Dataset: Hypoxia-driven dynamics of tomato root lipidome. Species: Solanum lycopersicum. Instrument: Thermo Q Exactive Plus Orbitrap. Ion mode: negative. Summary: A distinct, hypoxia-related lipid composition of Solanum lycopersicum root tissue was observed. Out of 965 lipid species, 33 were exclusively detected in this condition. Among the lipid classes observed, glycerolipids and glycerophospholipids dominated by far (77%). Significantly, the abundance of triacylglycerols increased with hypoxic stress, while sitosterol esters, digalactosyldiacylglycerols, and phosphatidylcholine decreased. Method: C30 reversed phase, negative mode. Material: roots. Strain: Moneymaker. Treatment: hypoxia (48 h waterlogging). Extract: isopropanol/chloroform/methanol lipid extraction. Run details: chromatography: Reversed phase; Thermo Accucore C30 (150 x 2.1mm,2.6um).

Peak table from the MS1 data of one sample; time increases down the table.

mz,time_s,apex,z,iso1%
650.4977,866,7.5e4,1,49
761.5338,866,2.2e5,1,47
113.0226,867,1.4e5,-,-
411.3843,867,3.3e5,1,29
867.5452,868,8.9e4,-,-
112.9461,868,1.1e5,-,-
113.0235,869,1.4e5,-,-
112.9800,869,1.2e5,-,-
431.3529,869,8.3e4,-,-
112.9448,869,1.2e5,-,-
842.5916,870,1.7e5,1,57
601.3431,870,1.7e5,-,-
113.0226,870,1.6e5,-,-
603.3400,870,1.1e5,1,35
602.3466,872,6.5e4,-,-
963.6260,875,2.9e5,-,-
113.0228,875,1.6e5,-,-
112.9805,875,1.2e5,-,-
146.9224,875,1.2e5,-,-
965.6320,875,6.2e4,-,-
145.9224,875,2.2e5,-,-
964.6293,876,1.7e5,-,-
825.5735,877,2.6e5,1,61
893.5605,877,6.6e4,1,61
787.5506,878,9.5e4,1,67
587.4680,880,2.5e5,-,-
588.4714,881,1.0e5,-,-
113.9875,884,4.4e5,-,-
248.9602,884,2.5e5,1,6
112.9800,884,1.4e5,-,-
149.9357,884,3.1e5,-,-
113.0231,884,1.8e5,-,-
146.9223,884,1.1e5,-,-
180.9722,884,8.4e4,-,-
549.3680,884,8.1e4,-,-
479.3740,885,1.3e5,-,-
112.9802,886,1.6e5,-,-
113.0226,887,1.6e5,-,-
113.9248,887,1.3e5,-,-
989.6417,889,1.9e5,1,52
112.9447,890,1.2e5,-,-
146.9211,890,1.0e5,-,-
113.0228,891,2.0e5,-,-
113.9248,891,1.9e5,-,-
112.9801,892,1.6e5,-,-
114.9884,892,1.1e5,-,-
812.5447,893,3.9e5,1,52
593.3514,893,2.0e5,1,50
690.5079,893,1.2e5,1,33
221.8782,893,7.0e4,-,-
134.9205,893,7.0e4,-,-
162.8923,893,5.6e4,-,-
156.9799,894,2.9e5,-,-
112.9802,894,1.5e5,-,-
131.9143,895,9.9e4,-,-
673.4810,895,6.2e4,-,-
117.9272,895,3.2e5,1,8
258.9006,895,2.4e5,-,-
222.8776,895,1.8e5,-,-
117.9176,895,1.7e5,-,-
130.9277,895,9.7e4,-,-
213.9100,895,7.9e4,1,13
117.9349,896,4.2e5,-,-
189.9202,896,3.7e5,-,-
113.9248,896,3.0e5,-,-
142.9277,896,2.3e5,-,-
133.9223,896,2.1e5,-,-
114.9326,896,1.6e5,-,-
134.8933,896,1.4e5,-,-
145.9300,896,1.2e5,-,-
216.8790,896,1.0e5,-,-
160.9172,896,9.0e4,-,-
200.8581,896,8.6e4,-,-
224.8797,896,7.9e4,-,-
218.8773,896,7.0e4,-,-
173.9252,896,6.8e4,-,-
259.9006,896,5.8e4,-,-
127.0386,896,5.5e4,-,-
749.5337,896,1.6e5,1,46
101.9322,896,1.5e5,-,-
112.9800,897,1.6e5,-,-
303.8983,897,5.7e4,1,34
220.8769,897,1.2e5,-,-
210.9158,897,5.5e4,-,-
112.9455,898,1.5e5,-,-
149.9357,901,3.2e5,-,-
248.9602,901,2.5e5,1,5
113.0230,901,1.8e5,-,-
146.9223,901,1.2e5,-,-
793.5794,902,7.6e4,-,-
754.5392,903,1.3e5,1,46
792.5761,904,1.9e5,-,-
583.4730,904,1.1e5,1,39
113.0232,904,1.6e5,-,-
628.5307,904,5.6e4,-,-
239.0594,907,8.4e4,-,-
112.9448,908,1.1e5,-,-
113.0226,909,1.4e5,-,-
856.6071,910,1.7e5,1,56
813.5753,912,1.0e5,-,-
